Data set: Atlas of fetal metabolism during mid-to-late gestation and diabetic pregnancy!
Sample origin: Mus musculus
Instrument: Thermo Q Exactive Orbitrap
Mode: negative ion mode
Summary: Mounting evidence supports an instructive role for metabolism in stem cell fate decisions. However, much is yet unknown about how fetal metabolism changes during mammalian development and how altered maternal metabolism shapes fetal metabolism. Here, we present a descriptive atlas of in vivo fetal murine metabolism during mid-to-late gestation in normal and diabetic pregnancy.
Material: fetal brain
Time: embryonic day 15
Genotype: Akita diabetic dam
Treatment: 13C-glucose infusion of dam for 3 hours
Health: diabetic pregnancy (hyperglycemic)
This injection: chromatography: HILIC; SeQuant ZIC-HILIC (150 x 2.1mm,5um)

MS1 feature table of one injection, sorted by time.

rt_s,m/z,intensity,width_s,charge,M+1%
208,218.0168,3.5e4,48,-,-
208,94.9542,1.3e4,42,-,-
211,180.0320,8.3e4,51,-,-
211,88.0387,7.9e4,57,-,-
211,144.0648,6.4e4,58,-,-
211,218.0687,6.0e4,55,-,-
211,394.0903,4.5e4,25,-,-
211,167.0137,2.7e4,35,-,-
211,105.0539,2.2e4,112,-,-
211,133.0592,2.0e4,35,-,-
211,182.9757,1.9e4,45,-,-
211,212.0526,1.5e4,32,-,-
211,200.0016,1.4e4,90,-,-
211,94.9821,1.3e4,64,-,-
214,408.1126,1.4e5,32,1,19
214,164.0006,1.2e5,32,-,-
214,182.9366,1.1e5,48,-,-
214,256.0924,4.3e4,38,-,-
214,430.0942,2.4e4,22,-,-
214,407.1083,2.4e4,22,-,-
214,411.0393,2.1e4,26,-,-
214,189.0320,1.4e4,19,-,-
217,193.0805,1.2e5,48,-,-
217,400.0896,7.1e4,45,-,-
217,166.0234,5.2e4,36,-,-
217,165.9588,4.5e4,22,-,-
217,243.0795,2.2e4,45,-,-
217,400.9949,2.2e4,26,-,-
217,165.9966,2.0e4,38,-,-
217,152.9788,2.0e4,39,-,-
217,422.0718,1.9e4,35,-,-
217,380.0812,1.7e4,26,-,-
217,249.9989,1.6e4,26,-,-
217,274.0555,1.5e4,39,-,-
217,236.0549,1.3e4,13,-,-
217,138.9995,1.2e4,29,-,-
220,134.0455,2.0e5,51,1,6
220,79.9553,1.0e5,28,-,-
220,210.9844,8.1e4,42,-,-
220,166.0090,7.1e4,29,-,-
220,166.0105,6.5e4,26,-,-
220,378.0091,4.3e4,22,-,-
220,100.0023,3.6e4,29,-,-
220,306.0250,3.4e4,29,-,-
220,250.9770,2.4e4,29,-,-
220,489.0996,2.2e4,19,-,-
220,371.0360,2.1e4,26,-,-
220,110.9740,2.1e4,26,-,-
220,85.0027,1.9e4,96,-,-
220,174.0541,1.9e4,22,-,-
220,328.1053,1.7e4,39,-,-
220,332.1432,1.5e4,22,-,-
220,104.9983,1.3e4,42,-,-
224,187.9982,1.4e5,42,-,-
224,377.1038,8.2e4,39,-,-
224,167.0156,5.0e4,16,-,-
224,355.0233,4.9e4,22,-,-
224,370.9531,4.2e4,35,-,-
224,182.9293,3.2e4,135,-,-
224,203.0910,3.0e4,61,-,-
224,170.0189,2.9e4,32,-,-
224,333.0416,2.4e4,22,-,-
224,461.9651,2.4e4,22,-,-
224,443.9545,2.4e4,32,-,-
224,301.0708,1.8e4,19,-,-
224,106.9790,1.5e4,16,-,-
224,178.9922,1.4e4,22,-,-
227,142.0492,7.9e4,61,-,-
227,183.0273,7.2e4,42,-,-
227,326.1228,5.4e4,45,1,27
227,105.0449,4.4e4,35,-,-
227,386.0380,4.2e4,25,-,-
227,147.0644,4.0e4,48,-,-
227,72.9915,3.1e4,48,-,-
227,357.0954,2.9e4,26,-,-
227,227.9908,2.7e4,36,-,-
227,190.0163,2.1e4,32,-,-
227,122.0229,2.0e4,48,-,-
227,169.0603,1.6e4,38,-,-
230,182.9542,8.8e4,83,-,-
230,198.9526,8.4e4,172,-,-
230,182.9557,8.3e4,16,-,-
230,216.0861,8.3e4,51,-,-
230,150.0212,4.5e4,42,-,-
230,166.0289,4.4e4,80,-,-
230,74.0230,3.2e4,32,-,-
230,166.0445,3.1e4,29,-,-
230,417.9584,2.6e4,42,-,-
230,166.0071,2.5e4,25,-,-
230,258.0604,2.5e4,32,-,-
230,203.0310,2.1e4,26,-,-
230,230.9846,1.7e4,102,-,-
230,138.9857,1.7e4,108,-,-
230,161.0803,1.5e4,42,-,-
230,708.6790,1.3e4,28,-,-
233,147.0431,5.2e4,13,-,-
233,199.0365,5.2e4,45,-,-
233,184.9524,2.9e4,83,-,-
233,166.0014,2.9e4,32,-,-
233,182.9443,2.8e4,25,-,-
